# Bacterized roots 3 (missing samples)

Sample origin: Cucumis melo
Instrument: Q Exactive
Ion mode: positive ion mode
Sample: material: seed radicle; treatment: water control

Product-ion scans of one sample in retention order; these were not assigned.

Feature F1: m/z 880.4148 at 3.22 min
```text
880.417 = 999
683.337 = 896
768.388 = 702
351.139 = 278
836.426 = 183
742.372 = 111
152.031 = 110
587.282 = 74
670.006 = 69
582.500 = 57
177.912 = 55
```

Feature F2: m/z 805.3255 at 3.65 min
```text
759.323 = 999
237.027 = 768
717.311 = 729
745.306 = 669
219.017 = 537
341.089 = 292
699.305 = 292
215.058 = 205
537.250 = 200
415.176 = 164
385.117 = 164
213.042 = 152
367.105 = 136
441.193 = 125
239.058 = 120
459.203 = 116
555.259 = 103
433.187 = 98
98.975 = 87
519.238 = 87
253.073 = 83
401.159 = 79
359.098 = 77
740.324 = 77
399.183 = 75
197.048 = 74
379.102 = 64
241.073 = 62
```

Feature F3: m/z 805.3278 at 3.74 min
```text
759.320 = 999
237.027 = 843
745.304 = 753
219.016 = 608
717.307 = 608
341.089 = 249
699.297 = 246
213.043 = 172
537.255 = 155
215.058 = 145
241.072 = 141
459.204 = 138
433.188 = 130
385.114 = 122
415.176 = 121
441.193 = 115
359.100 = 100
367.103 = 98
555.258 = 84
197.047 = 76
253.073 = 74
667.464 = 73
423.181 = 72
269.332 = 71
201.005 = 69
490.979 = 65
609.271 = 64
389.695 = 63
```

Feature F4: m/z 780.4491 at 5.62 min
```text
780.449 = 999
167.979 = 328
437.204 = 222
323.194 = 184
124.937 = 159
502.228 = 141
459.185 = 140
185.989 = 121
176.991 = 78
737.404 = 27
173.132 = 24
226.020 = 23
610.056 = 21
601.477 = 20
142.947 = 19
351.036 = 18
198.250 = 17
351.305 = 15
```

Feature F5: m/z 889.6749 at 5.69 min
```text
147.119 = 999
91.057 = 796
93.036 = 569
105.072 = 375
77.041 = 262
75.026 = 222
133.103 = 213
217.198 = 201
315.306 = 160
170.135 = 154
114.073 = 137
83.085 = 127
161.135 = 122
231.212 = 120
79.021 = 118
254.962 = 110
385.384 = 109
803.567 = 91
165.129 = 88
131.088 = 88
129.108 = 86
95.015 = 80
117.073 = 72
258.957 = 71
873.634 = 65
87.062 = 52
116.052 = 51
350.081 = 49
```

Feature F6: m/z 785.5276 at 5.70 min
```text
785.527 = 999
349.196 = 434
229.001 = 143
213.005 = 44
247.011 = 37
197.011 = 34
459.253 = 29
756.202 = 23
214.985 = 22
```

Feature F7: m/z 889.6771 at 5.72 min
```text
147.119 = 999
91.057 = 945
93.036 = 578
105.072 = 354
77.041 = 313
75.026 = 290
133.103 = 282
217.197 = 202
79.020 = 177
95.015 = 132
83.085 = 131
315.305 = 119
170.135 = 114
119.088 = 114
117.072 = 108
114.073 = 103
231.213 = 101
254.961 = 94
129.109 = 83
161.134 = 81
116.052 = 80
385.383 = 73
131.088 = 57
77.005 = 55
803.566 = 53
115.093 = 52
165.130 = 52
91.864 = 49
```

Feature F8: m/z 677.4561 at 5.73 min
```text
677.455 = 999
365.191 = 220
421.216 = 102
537.374 = 41
313.271 = 41
659.448 = 22
225.109 = 20
254.997 = 16
85.101 = 15
281.135 = 11
252.814 = 11
472.976 = 11
148.044 = 10
206.936 = 9
96.118 = 9
167.919 = 9
```

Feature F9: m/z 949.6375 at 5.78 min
```text
91.057 = 999
147.119 = 733
93.036 = 593
77.041 = 367
105.072 = 309
75.026 = 225
933.614 = 189
83.085 = 158
228.999 = 146
79.021 = 143
114.073 = 137
133.103 = 127
170.135 = 116
217.197 = 109
119.088 = 108
485.129 = 105
602.484 = 96
116.052 = 93
95.015 = 87
863.528 = 87
770.664 = 82
129.108 = 66
165.130 = 66
213.004 = 65
161.135 = 64
231.212 = 63
723.396 = 60
793.471 = 57
```

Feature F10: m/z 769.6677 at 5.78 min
```text
229.000 = 999
769.668 = 902
214.984 = 405
247.011 = 346
213.005 = 277
232.995 = 238
197.010 = 159
230.979 = 98
198.989 = 89
248.990 = 82
281.105 = 53
435.276 = 50
283.084 = 43
231.016 = 42
```

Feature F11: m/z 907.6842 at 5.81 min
```text
229.000 = 999
601.483 = 889
433.295 = 477
214.985 = 368
247.011 = 308
213.004 = 242
171.013 = 207
281.103 = 169
267.089 = 157
232.995 = 157
254.961 = 155
197.011 = 132
325.074 = 115
254.998 = 111
268.977 = 108
147.119 = 106
283.083 = 102
475.399 = 98
248.990 = 96
239.112 = 94
230.979 = 79
307.209 = 76
297.097 = 75
198.989 = 68
240.981 = 65
91.057 = 60
747.561 = 58
155.018 = 57
```

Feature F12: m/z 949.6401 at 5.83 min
```text
91.057 = 999
147.119 = 759
93.036 = 512
105.072 = 454
77.041 = 311
75.026 = 263
933.607 = 262
95.015 = 147
79.021 = 147
170.135 = 137
217.198 = 118
133.104 = 116
83.085 = 111
723.395 = 101
114.073 = 84
485.129 = 80
116.052 = 77
229.000 = 76
117.073 = 74
100.057 = 71
231.213 = 70
471.116 = 68
863.535 = 66
119.088 = 66
161.134 = 63
316.944 = 60
165.129 = 60
81.000 = 59
```
